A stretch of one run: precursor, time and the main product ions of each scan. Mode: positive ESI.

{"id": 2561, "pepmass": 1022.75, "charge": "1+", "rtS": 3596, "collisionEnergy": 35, "mz": [407.37, 511.44, 522.79, 622.86, 639.05, 678.20, 730.50, 836.93, 943.28, 1004.93], "intensity": [26, 84, 16, 100, 24, 49, 23, 22, 39, 32]}

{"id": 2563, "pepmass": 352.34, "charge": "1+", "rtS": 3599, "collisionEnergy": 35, "mz": [126.93, 282.06, 311.18, 328.26, 329.04], "intensity": [7, 3, 100, 5, 52]}

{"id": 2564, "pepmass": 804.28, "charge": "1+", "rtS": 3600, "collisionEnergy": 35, "mz": [462.29, 538.45, 539.54, 590.25, 604.36, 605.32, 618.34, 619.42, 632.60, 633.44, 634.45, 635.50, 724.38, 746.44, 776.40], "intensity": [2, 11, 3, 3, 62, 15, 66, 20, 8, 13, 100, 30, 3, 4, 2]}

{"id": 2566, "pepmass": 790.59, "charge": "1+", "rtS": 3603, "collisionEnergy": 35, "mz": [233.24, 290.50, 291.57, 326.46, 353.09, 406.47, 407.36, 463.01, 464.86, 498.13, 524.62, 569.18, 581.15, 620.68, 624.17, 638.80, 649.60, 661.79, 697.43, 715.24, 744.36, 755.55, 762.36, 773.26], "intensity": [2, 3, 3, 2, 3, 3, 2, 3, 3, 2, 3, 4, 2, 2, 2, 4, 3, 3, 8, 10, 3, 4, 4, 100]}

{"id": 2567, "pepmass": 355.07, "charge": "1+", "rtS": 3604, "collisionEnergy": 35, "mz": [266.99, 284.94, 313.20, 331.06, 336.79, 337.41, 339.09], "intensity": [100, 18, 4, 3, 3, 5, 4]}

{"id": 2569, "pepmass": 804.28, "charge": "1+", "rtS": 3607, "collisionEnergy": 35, "mz": [538.44, 539.44, 552.33, 604.33, 605.33, 618.33, 619.37, 632.37, 633.52, 634.43, 635.40, 724.45, 746.31, 776.36], "intensity": [9, 3, 2, 66, 20, 71, 19, 6, 21, 100, 31, 3, 2, 3]}

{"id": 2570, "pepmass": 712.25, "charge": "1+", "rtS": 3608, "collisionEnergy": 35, "mz": [356.24, 446.39, 526.29, 527.31, 540.39, 542.30, 543.33], "intensity": [5, 4, 33, 7, 3, 100, 20]}

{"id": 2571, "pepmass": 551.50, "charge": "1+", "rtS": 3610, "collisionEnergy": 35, "mz": [211.18, 213.15, 238.56, 239.25, 255.17, 267.22, 297.63, 313.24, 317.03, 368.15, 375.64, 416.45, 425.45, 431.41, 439.32, 442.14, 446.54, 463.02, 465.22, 483.14, 495.26, 515.13, 519.28, 523.46, 532.03, 533.34, 534.41, 535.08], "intensity": [15, 7, 9, 39, 9, 9, 10, 6, 10, 6, 9, 6, 11, 6, 7, 7, 13, 8, 16, 8, 100, 18, 10, 8, 7, 76, 10, 15]}

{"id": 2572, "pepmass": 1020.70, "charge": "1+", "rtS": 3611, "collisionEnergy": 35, "mz": [468.55, 544.13, 679.85, 709.60, 719.13, 847.43, 872.59, 874.42, 879.77, 884.68, 915.21, 943.40, 944.92, 957.24, 963.90, 1002.12, 1002.83], "intensity": [7, 22, 13, 30, 8, 64, 9, 7, 85, 19, 12, 28, 15, 14, 23, 100, 21]}

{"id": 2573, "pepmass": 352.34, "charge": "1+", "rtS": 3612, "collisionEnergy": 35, "mz": [126.98, 282.17, 311.17, 328.07, 329.09, 335.17], "intensity": [6, 5, 100, 8, 52, 3]}

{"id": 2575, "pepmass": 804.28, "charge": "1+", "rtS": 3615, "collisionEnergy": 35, "mz": [497.09, 525.48, 538.37, 539.37, 590.36, 604.32, 605.34, 618.26, 619.38, 632.39, 633.51, 634.38, 635.35, 746.29, 776.36], "intensity": [2, 2, 9, 3, 2, 64, 17, 71, 22, 6, 23, 100, 32, 3, 3]}

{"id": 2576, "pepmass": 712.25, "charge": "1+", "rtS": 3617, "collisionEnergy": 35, "mz": [356.18, 370.34, 446.24, 526.32, 527.32, 540.29, 541.59, 542.33, 543.36, 632.38], "intensity": [4, 2, 5, 39, 9, 3, 11, 100, 23, 2]}

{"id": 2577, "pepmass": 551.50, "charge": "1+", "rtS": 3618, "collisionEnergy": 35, "mz": [210.96, 239.05, 267.14, 295.35, 317.46, 327.21, 349.15, 436.42, 438.51, 453.28, 463.28, 471.62, 483.24, 490.17, 495.28, 505.30, 506.42, 512.90, 513.60, 515.31, 522.33, 523.15, 531.28, 532.27, 533.25, 534.44, 535.07, 542.66], "intensity": [23, 35, 23, 10, 19, 15, 24, 14, 11, 20, 28, 16, 16, 11, 100, 16, 43, 12, 10, 10, 11, 16, 33, 28, 64, 18, 17, 49]}

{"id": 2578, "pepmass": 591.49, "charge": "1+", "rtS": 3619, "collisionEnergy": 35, "mz": [301.06, 317.67, 376.22, 397.19, 421.15, 429.68, 430.30, 433.22, 462.24, 463.28, 470.57, 487.33, 496.82, 497.47, 522.97, 523.60, 533.14, 535.47, 545.42, 546.46, 547.58, 553.06, 555.12, 564.20, 571.06, 572.90, 573.59, 574.49], "intensity": [10, 4, 6, 8, 17, 3, 5, 5, 5, 5, 3, 23, 6, 6, 7, 4, 8, 4, 100, 26, 10, 3, 8, 10, 5, 29, 8, 10]}

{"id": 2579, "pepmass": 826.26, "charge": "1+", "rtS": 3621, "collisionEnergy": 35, "mz": [252.23, 446.46, 464.44, 475.98, 476.91, 504.58, 604.28, 618.44, 626.31, 627.53, 640.29, 641.30, 654.66, 655.46, 656.45, 691.47, 710.33, 713.35, 719.32, 725.27, 735.12, 746.47, 747.41, 752.21, 754.48, 796.49, 807.23, 808.30], "intensity": [3, 3, 7, 3, 3, 3, 4, 3, 41, 8, 6, 5, 10, 29, 12, 4, 6, 2, 3, 4, 3, 100, 20, 5, 3, 2, 13, 13]}

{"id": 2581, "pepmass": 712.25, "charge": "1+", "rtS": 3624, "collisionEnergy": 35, "mz": [356.29, 370.26, 446.28, 526.31, 527.39, 540.27, 542.29, 543.47], "intensity": [3, 2, 5, 32, 8, 2, 100, 19]}

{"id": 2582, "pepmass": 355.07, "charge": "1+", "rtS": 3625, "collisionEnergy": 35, "mz": [266.99, 285.01, 337.21, 339.10], "intensity": [100, 13, 3, 4]}

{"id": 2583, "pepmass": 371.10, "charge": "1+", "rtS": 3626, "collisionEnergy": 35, "mz": [353.10, 355.03], "intensity": [3, 100]}

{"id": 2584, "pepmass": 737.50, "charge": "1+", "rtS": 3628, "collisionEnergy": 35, "mz": [346.01, 425.44, 487.47, 512.24, 537.37, 545.22, 565.37, 593.12, 594.00, 603.48, 655.57, 657.01, 657.80, 660.61, 663.39, 677.35, 678.29, 679.39, 691.42, 692.95, 695.92, 702.28, 715.08, 717.25, 719.04, 720.09, 727.74, 728.98], "intensity": [56, 67, 62, 30, 36, 33, 35, 40, 31, 44, 58, 61, 31, 37, 28, 56, 62, 30, 35, 62, 52, 28, 42, 58, 100, 100, 34, 28]}

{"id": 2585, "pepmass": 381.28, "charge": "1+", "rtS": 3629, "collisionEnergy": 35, "mz": [121.25, 153.11, 225.98, 241.46, 251.41, 267.21, 269.65, 291.15, 305.29, 306.39, 310.23, 312.24, 317.26, 321.31, 322.41, 323.28, 335.19, 337.26, 340.13, 352.67, 354.86, 356.85, 361.12, 362.34, 363.30, 364.24, 365.10, 367.63], "intensity": [6, 9, 10, 5, 18, 6, 9, 8, 8, 9, 9, 7, 8, 7, 14, 7, 15, 8, 23, 12, 5, 12, 7, 19, 100, 13, 12, 8]}

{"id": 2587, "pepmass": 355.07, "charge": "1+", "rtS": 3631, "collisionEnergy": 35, "mz": [266.96, 284.89, 295.28, 337.06, 339.21], "intensity": [100, 18, 5, 8, 6]}

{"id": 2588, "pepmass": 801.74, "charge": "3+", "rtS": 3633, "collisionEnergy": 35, "mz": [322.33, 469.48, 547.83, 580.49, 597.50, 604.47, 616.30, 632.59, 635.96, 676.48, 710.06, 724.13, 729.40, 733.32, 761.01, 776.75, 783.99, 784.79, 825.52, 895.36, 904.08, 939.62, 968.32, 1033.57, 1041.61, 1042.26, 1115.06, 1115.74], "intensity": [11, 48, 26, 11, 30, 22, 16, 40, 9, 12, 12, 54, 11, 16, 13, 15, 39, 14, 11, 31, 20, 26, 87, 12, 37, 24, 100, 94]}

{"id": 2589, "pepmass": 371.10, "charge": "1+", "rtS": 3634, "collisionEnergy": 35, "mz": [129.01, 237.27, 240.87, 283.14, 311.21, 325.14, 327.08, 330.11, 343.02, 350.83, 353.12, 354.99, 362.84], "intensity": [3, 2, 4, 3, 3, 5, 2, 4, 3, 3, 7, 100, 2]}

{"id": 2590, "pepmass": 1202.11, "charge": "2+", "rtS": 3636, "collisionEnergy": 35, "mz": [580.40, 583.55, 633.71, 710.35, 825.38, 928.17, 1020.25, 1023.77, 1149.71, 1150.50, 1160.68, 1179.57, 1184.42, 1185.22, 1186.63, 1202.25, 1237.69, 1248.47, 1309.73, 1310.83, 1482.36, 1493.04, 1579.87, 1806.70, 1824.06, 1824.94, 1922.91, 1923.86], "intensity": [47, 14, 16, 34, 15, 14, 13, 14, 13, 20, 16, 14, 48, 20, 43, 19, 14, 19, 18, 14, 17, 22, 16, 17, 100, 46, 24, 20]}

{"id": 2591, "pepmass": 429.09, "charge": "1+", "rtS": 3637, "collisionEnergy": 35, "mz": [318.92, 341.00, 357.86, 358.82, 383.21, 387.48, 410.52, 411.30], "intensity": [3, 100, 5, 6, 4, 2, 5, 5]}

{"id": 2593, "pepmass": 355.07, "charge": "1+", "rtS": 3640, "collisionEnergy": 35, "mz": [266.94, 268.96, 284.86, 295.24, 337.17, 339.14], "intensity": [100, 4, 13, 3, 5, 3]}

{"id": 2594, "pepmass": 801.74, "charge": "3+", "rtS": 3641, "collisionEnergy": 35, "mz": [469.19, 547.82, 597.31, 604.50, 616.33, 632.41, 710.44, 723.94, 733.11, 757.41, 759.50, 763.56, 768.15, 783.07, 784.07, 784.79, 785.94, 896.36, 904.10, 912.89, 939.53, 968.43, 994.01, 1042.24, 1106.55, 1115.34, 1132.65, 1196.91], "intensity": [11, 19, 13, 12, 34, 67, 5, 23, 5, 8, 6, 7, 6, 13, 15, 11, 14, 5, 25, 6, 14, 47, 6, 9, 10, 100, 7, 7]}

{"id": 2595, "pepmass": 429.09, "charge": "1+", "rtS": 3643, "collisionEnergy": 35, "mz": [318.98, 340.94, 358.33, 359.00, 410.40, 411.27], "intensity": [5, 100, 10, 5, 3, 6]}

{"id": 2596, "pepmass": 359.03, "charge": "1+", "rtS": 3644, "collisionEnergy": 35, "mz": [214.99, 241.17, 245.29, 265.01, 267.34, 268.39, 269.27, 270.12, 271.01, 284.28, 287.05, 287.98, 289.05, 298.27, 299.90, 312.55, 313.16, 315.49, 316.38, 317.41, 318.22, 327.01, 330.68, 339.56, 340.50, 341.11, 342.07, 342.94], "intensity": [2, 3, 3, 3, 6, 11, 27, 51, 14, 4, 3, 6, 3, 3, 6, 4, 9, 6, 5, 5, 8, 7, 11, 10, 11, 100, 12, 5]}

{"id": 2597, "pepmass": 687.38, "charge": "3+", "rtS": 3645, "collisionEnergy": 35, "mz": [413.30, 440.41, 516.02, 527.38, 559.28, 602.31, 613.80, 615.08, 621.14, 628.11, 640.89, 650.46, 669.11, 670.54, 673.15, 679.46, 742.53, 767.52, 768.22, 769.11, 784.61, 785.49, 816.09, 824.82, 865.61, 874.35, 963.97, 974.67], "intensity": [17, 19, 18, 24, 13, 19, 14, 16, 38, 13, 18, 15, 60, 12, 20, 11, 17, 21, 75, 11, 18, 15, 21, 100, 17, 44, 12, 13]}

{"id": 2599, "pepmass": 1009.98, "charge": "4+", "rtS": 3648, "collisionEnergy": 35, "mz": [759.47, 872.54, 873.55, 939.74, 943.53, 944.66, 967.98, 994.47, 1098.58, 1102.67, 1113.67, 1114.77, 1145.85, 1179.03, 1197.78, 1215.95, 1252.49, 1264.91, 1292.48, 1298.02, 1298.80, 1363.95, 1398.96, 1421.39, 1462.90, 1491.19, 1491.79, 1492.44], "intensity": [26, 52, 19, 29, 100, 32, 45, 34, 22, 35, 33, 19, 27, 38, 27, 20, 33, 28, 24, 66, 19, 30, 23, 19, 24, 31, 59, 56]}

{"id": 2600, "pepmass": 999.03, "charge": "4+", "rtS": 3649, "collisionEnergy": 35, "mz": [1182.92, 1246.98, 1247.72, 1253.57], "intensity": [2, 2, 13, 100]}

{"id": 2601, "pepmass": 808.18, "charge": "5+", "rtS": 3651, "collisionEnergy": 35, "mz": [535.92, 549.97, 599.43, 771.05, 774.52, 775.56, 790.06, 851.51, 884.44, 918.72, 925.38, 930.45, 931.35, 935.19, 936.20, 939.60, 941.79, 942.81, 947.62, 948.26, 950.62, 959.03, 963.49, 967.87, 968.96, 974.59, 980.91, 1098.37], "intensity": [10, 9, 8, 11, 27, 7, 11, 20, 17, 11, 19, 13, 7, 9, 8, 66, 11, 8, 50, 30, 8, 16, 17, 100, 10, 7, 55, 7]}

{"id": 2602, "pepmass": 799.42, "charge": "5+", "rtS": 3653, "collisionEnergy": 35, "mz": [589.85, 653.26, 662.29, 670.93, 705.45, 740.97, 754.51, 765.86, 781.80, 848.24, 850.16, 856.51, 862.04, 882.67, 883.70, 900.66, 920.58, 926.85, 931.40, 935.64, 957.23, 992.58, 993.31, 1005.99, 1023.84, 1125.80, 1149.43, 1165.39], "intensity": [23, 16, 42, 21, 43, 21, 22, 18, 38, 23, 39, 30, 22, 15, 18, 38, 21, 42, 100, 55, 33, 36, 22, 57, 16, 18, 19, 21]}

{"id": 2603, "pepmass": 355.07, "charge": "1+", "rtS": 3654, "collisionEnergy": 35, "mz": [266.92, 284.85, 337.16, 339.03], "intensity": [100, 16, 3, 5]}

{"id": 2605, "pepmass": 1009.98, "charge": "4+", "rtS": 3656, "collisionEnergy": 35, "mz": [759.49, 872.56, 873.60, 925.62, 943.52, 944.53, 947.95, 967.97, 994.68, 1102.69, 1113.78, 1179.23, 1197.69, 1198.64, 1223.52, 1233.39, 1253.02, 1264.85, 1267.20, 1276.44, 1298.39, 1363.35, 1364.02, 1399.13, 1427.58, 1463.64, 1491.68, 1492.43], "intensity": [38, 40, 18, 19, 82, 42, 26, 44, 26, 24, 38, 18, 24, 18, 17, 19, 22, 30, 18, 22, 90, 34, 35, 23, 23, 28, 100, 54]}

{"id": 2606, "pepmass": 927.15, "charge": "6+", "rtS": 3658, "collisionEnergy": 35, "mz": [758.49, 762.23, 845.50, 853.84, 858.37, 896.54, 900.24, 903.44, 904.05, 905.68, 957.54, 968.63, 972.64, 973.28, 991.34, 996.85, 999.38, 1008.78, 1090.62, 1110.77, 1129.57, 1138.55, 1144.40, 1157.57, 1179.64, 1196.87, 1201.41, 1290.89], "intensity": [42, 22, 22, 50, 49, 25, 43, 25, 29, 23, 58, 24, 31, 23, 22, 21, 27, 21, 29, 55, 29, 52, 45, 47, 70, 48, 100, 21]}

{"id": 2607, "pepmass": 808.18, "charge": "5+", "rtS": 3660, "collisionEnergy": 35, "mz": [550.05, 585.35, 599.42, 636.75, 771.05, 774.50, 790.05, 851.41, 859.52, 884.84, 889.85, 918.72, 919.73, 925.51, 931.02, 935.28, 939.68, 941.87, 947.78, 948.64, 950.31, 954.84, 958.88, 963.62, 967.86, 969.07, 980.92, 982.02], "intensity": [15, 7, 9, 9, 19, 37, 13, 14, 7, 19, 16, 18, 8, 10, 7, 33, 72, 22, 69, 14, 22, 8, 13, 31, 100, 10, 37, 7]}

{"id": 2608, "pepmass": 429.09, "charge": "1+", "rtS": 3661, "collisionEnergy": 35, "mz": [318.96, 341.02, 358.55, 410.15, 410.97], "intensity": [5, 100, 11, 2, 5]}

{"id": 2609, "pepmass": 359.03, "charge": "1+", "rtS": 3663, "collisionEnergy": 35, "mz": [268.13, 268.99, 270.03, 271.01, 286.96, 288.03, 289.03, 313.24, 314.88, 315.72, 317.60, 322.61, 327.16, 331.16, 338.86, 341.04, 342.06, 343.16, 344.60, 349.96], "intensity": [4, 10, 13, 9, 4, 3, 2, 3, 2, 3, 5, 3, 6, 3, 4, 100, 3, 6, 4, 3]}

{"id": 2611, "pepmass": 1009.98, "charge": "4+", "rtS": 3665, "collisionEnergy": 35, "mz": [759.45, 872.55, 873.61, 925.80, 939.52, 943.56, 944.64, 945.69, 989.10, 992.26, 994.72, 1056.48, 1098.77, 1102.34, 1113.68, 1114.61, 1173.28, 1179.19, 1252.51, 1265.08, 1277.00, 1297.71, 1298.73, 1363.63, 1400.06, 1463.63, 1491.97, 1492.89], "intensity": [22, 31, 25, 19, 19, 100, 37, 21, 21, 19, 28, 18, 20, 22, 32, 19, 18, 42, 22, 43, 18, 50, 40, 66, 20, 36, 100, 25]}

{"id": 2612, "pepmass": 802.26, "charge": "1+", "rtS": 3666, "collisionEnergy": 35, "mz": [446.35, 536.35, 616.29, 617.36, 630.31, 632.29, 633.33], "intensity": [4, 4, 17, 4, 3, 100, 26]}

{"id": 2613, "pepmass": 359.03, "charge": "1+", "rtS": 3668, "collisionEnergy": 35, "mz": [268.00, 269.02, 270.14, 271.15, 287.13, 315.16, 318.16, 327.00, 339.15, 340.46, 341.14, 342.22, 359.01], "intensity": [6, 9, 14, 6, 3, 3, 2, 14, 2, 15, 100, 2, 4]}

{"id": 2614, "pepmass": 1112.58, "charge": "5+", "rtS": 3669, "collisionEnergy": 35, "mz": [932.69, 959.08, 1045.77, 1053.34, 1090.37, 1093.10, 1100.42, 1157.85, 1167.32, 1171.52, 1172.62, 1180.07, 1196.18, 1196.91, 1201.51, 1202.50, 1213.47, 1220.86, 1225.02, 1249.33, 1253.54, 1266.03, 1281.88, 1282.67, 1344.30, 1430.10, 1438.06, 1438.71], "intensity": [25, 53, 29, 92, 64, 25, 43, 38, 39, 53, 33, 27, 42, 50, 54, 29, 29, 42, 100, 38, 56, 35, 59, 30, 39, 27, 37, 26]}

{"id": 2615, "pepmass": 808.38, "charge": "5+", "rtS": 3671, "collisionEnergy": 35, "mz": [599.29, 636.61, 727.07, 743.85, 748.80, 753.24, 769.53, 789.63, 790.62, 839.63, 851.42, 884.78, 918.78, 925.56, 935.48, 939.47, 941.62, 947.66, 948.31, 950.14, 959.00, 963.06, 967.65, 968.31, 974.78, 980.73, 1079.21, 1267.92], "intensity": [16, 29, 11, 33, 13, 13, 19, 19, 26, 13, 29, 14, 11, 12, 20, 100, 36, 58, 37, 16, 13, 24, 47, 17, 24, 75, 16, 11]}

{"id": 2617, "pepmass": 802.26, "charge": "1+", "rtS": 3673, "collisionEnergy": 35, "mz": [446.35, 536.34, 590.29, 597.33, 616.38, 617.45, 632.35, 633.39, 723.78, 783.82], "intensity": [4, 3, 2, 3, 18, 5, 100, 26, 2, 2]}

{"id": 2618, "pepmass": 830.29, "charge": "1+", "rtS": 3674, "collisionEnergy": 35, "mz": [474.08, 488.76, 564.53, 629.84, 630.47, 631.23, 644.37, 645.47, 658.47, 660.43, 661.40, 784.07, 802.36, 803.30, 811.36, 812.12, 813.39], "intensity": [2, 4, 4, 2, 3, 3, 56, 14, 4, 100, 26, 2, 40, 10, 4, 2, 3]}

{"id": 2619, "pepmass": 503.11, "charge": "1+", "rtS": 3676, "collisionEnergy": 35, "mz": [221.14, 265.06, 281.12, 298.33, 298.95, 340.94, 388.09, 415.04, 456.96, 458.99, 462.06, 466.92, 482.93, 484.92], "intensity": [9, 4, 100, 6, 2, 12, 2, 20, 3, 2, 3, 2, 4, 18]}

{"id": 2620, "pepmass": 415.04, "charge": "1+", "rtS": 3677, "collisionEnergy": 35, "mz": [327.07, 344.71, 396.27, 397.05, 399.19], "intensity": [100, 11, 4, 7, 4]}

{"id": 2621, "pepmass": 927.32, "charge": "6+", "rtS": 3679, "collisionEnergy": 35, "mz": [590.31, 657.80, 697.40, 698.42, 813.03, 830.76, 853.68, 858.86, 878.80, 899.29, 904.49, 907.50, 908.93, 909.95, 917.99, 954.50, 957.86, 968.52, 1028.45, 1039.75, 1061.95, 1063.86, 1131.24, 1144.23, 1148.46, 1201.54, 1205.05, 1276.86], "intensity": [22, 27, 31, 24, 26, 24, 22, 27, 44, 29, 45, 34, 100, 32, 22, 32, 42, 31, 22, 23, 33, 33, 39, 23, 27, 64, 32, 26]}

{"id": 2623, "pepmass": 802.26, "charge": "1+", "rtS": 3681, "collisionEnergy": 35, "mz": [446.22, 469.42, 536.30, 548.09, 590.26, 616.37, 617.46, 632.35, 633.50, 723.70, 790.00], "intensity": [3, 2, 4, 4, 5, 16, 4, 100, 30, 3, 3]}

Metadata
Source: Homo sapiens
Mass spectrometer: Thermo LTQ XL
Treatment: exercise on treadmill
Method: gel loaded with 2ug_Protein
Material: sweat
Fraction: gel slice F
Sample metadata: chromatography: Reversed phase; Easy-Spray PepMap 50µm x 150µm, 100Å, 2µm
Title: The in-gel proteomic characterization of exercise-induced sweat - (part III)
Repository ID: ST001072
